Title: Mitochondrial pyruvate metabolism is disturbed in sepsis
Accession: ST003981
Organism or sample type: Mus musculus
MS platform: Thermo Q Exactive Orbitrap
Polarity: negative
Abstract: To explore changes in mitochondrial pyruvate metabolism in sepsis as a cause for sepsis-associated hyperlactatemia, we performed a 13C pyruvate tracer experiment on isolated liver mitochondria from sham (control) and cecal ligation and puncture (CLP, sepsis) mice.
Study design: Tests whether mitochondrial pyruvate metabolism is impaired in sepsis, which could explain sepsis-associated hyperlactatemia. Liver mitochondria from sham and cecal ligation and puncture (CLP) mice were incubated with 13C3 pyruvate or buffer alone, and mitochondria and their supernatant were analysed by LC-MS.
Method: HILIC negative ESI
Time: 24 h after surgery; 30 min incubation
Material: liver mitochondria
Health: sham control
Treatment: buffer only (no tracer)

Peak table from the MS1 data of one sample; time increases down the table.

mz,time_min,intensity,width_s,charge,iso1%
122.025,4.88,1.4e6,2,-,-
90.019,4.88,1.1e6,5,-,-
207.984,4.88,8.7e5,3,-,-
208.473,4.88,6.0e5,3,-,-
116.928,4.89,2.6e6,5,-,-
140.108,4.89,1.4e6,3,-,-
208.095,4.89,1.3e6,7,-,-
101.024,4.90,2.3e6,6,-,-
211.063,4.92,4.1e6,4,1,5
116.928,4.92,2.2e6,7,-,-
206.049,4.92,1.2e6,47,-,-
305.994,4.92,1.0e6,82,1,13
222.044,4.92,8.6e5,53,-,-
683.125,4.93,1.4e6,77,-,-
440.121,4.93,1.0e6,69,-,-
93.972,4.93,9.2e5,3,-,-
533.077,4.93,8.5e5,86,-,-
119.035,4.94,1.9e6,3,-,-
143.035,4.94,1.1e6,19,-,-
79.957,4.95,1.3e7,2,-,-
208.043,4.95,4.5e5,18,-,-
209.064,4.96,5.7e6,81,-,-
121.029,4.96,1.2e6,9,-,-
101.024,4.97,2.5e6,9,-,-
119.035,4.97,1.7e6,2,-,-
155.002,4.97,1.1e6,11,-,-
234.975,4.98,6.7e6,4,-,-
90.019,4.98,1.3e6,4,-,-
93.972,4.98,8.9e5,16,-,-
211.071,4.98,7.7e5,11,-,-
114.056,4.99,2.1e6,5,-,-
94.030,4.99,1.5e6,23,-,-
122.025,4.99,1.3e6,7,-,-
81.953,4.99,5.1e5,13,-,-
90.019,5.00,1.2e6,2,-,-
208.050,5.00,1.1e6,4,-,-
208.077,5.00,1.1e6,7,-,-
208.079,5.00,9.3e5,6,-,-
177.040,5.00,7.9e5,18,-,-
208.036,5.00,6.1e5,8,-,-
546.288,5.01,7.2e6,57,-,-
119.035,5.02,2.3e6,6,1,6
207.193,5.02,4.7e5,11,-,-
208.941,5.02,4.3e5,6,-,-
114.056,5.04,2.2e6,9,-,-
113.024,5.04,2.2e6,14,1,9
156.012,5.04,1.7e6,7,1,12
211.071,5.04,7.5e5,30,-,-
207.050,5.04,5.0e5,10,-,-
116.928,5.05,2.5e6,3,-,-
115.040,5.05,1.4e6,4,1,8
122.025,5.05,1.3e6,11,-,-
616.330,5.06,7.0e5,71,1,33
155.001,5.07,1.3e6,3,-,-
121.029,5.08,1.2e6,11,-,-
99.009,5.09,1.2e6,39,-,-
234.975,5.10,6.3e6,4,-,-
156.012,5.10,1.7e6,7,-,-
159.030,5.10,1.6e6,49,-,-
140.108,5.10,1.5e6,11,-,-
131.035,5.10,1.5e6,34,-,-
207.984,5.10,8.8e5,8,-,-
208.079,5.11,6.6e5,3,-,-
116.928,5.12,2.6e6,4,-,-
119.035,5.12,1.9e6,3,-,-
155.002,5.12,1.4e6,5,-,-
141.017,5.13,4.3e6,4,-,-
101.024,5.13,2.6e6,12,-,-
115.040,5.13,1.3e6,3,-,-
207.657,5.13,5.6e5,5,2,21
208.473,5.13,5.3e5,10,-,-
79.957,5.14,1.4e7,2,-,-
75.009,5.16,1.6e6,14,-,-
119.035,5.17,1.7e6,7,-,-
81.953,5.18,4.6e5,4,-,-
156.012,5.19,1.5e6,3,1,10
235.973,5.19,6.5e6,8,-,-
140.108,5.19,1.4e6,5,-,-
121.029,5.19,1.2e6,2,-,-
134.894,5.20,1.2e6,44,-,-
79.957,5.23,1.3e7,3,-,-
93.972,5.23,7.5e5,2,-,-
209.072,5.23,5.1e5,7,-,-
156.012,5.24,1.7e6,2,-,-
121.029,5.25,1.4e6,5,-,-
164.071,5.25,1.4e6,25,-,-
161.045,5.26,3.7e6,3,-,-
122.025,5.26,1.6e6,9,-,-
115.040,5.26,1.2e6,10,-,-
93.972,5.28,7.6e5,6,-,-
156.012,5.29,1.6e6,3,-,-
79.957,5.30,1.4e7,10,-,-
208.034,5.30,1.1e6,14,1,9
207.985,5.30,5.5e5,7,-,-
114.056,5.31,2.3e6,4,-,-
208.080,5.31,5.5e5,5,-,-
209.074,5.31,5.4e5,3,-,-
207.657,5.31,4.7e5,9,-,-
208.046,5.31,4.4e5,5,-,-
155.001,5.33,1.5e6,3,-,-
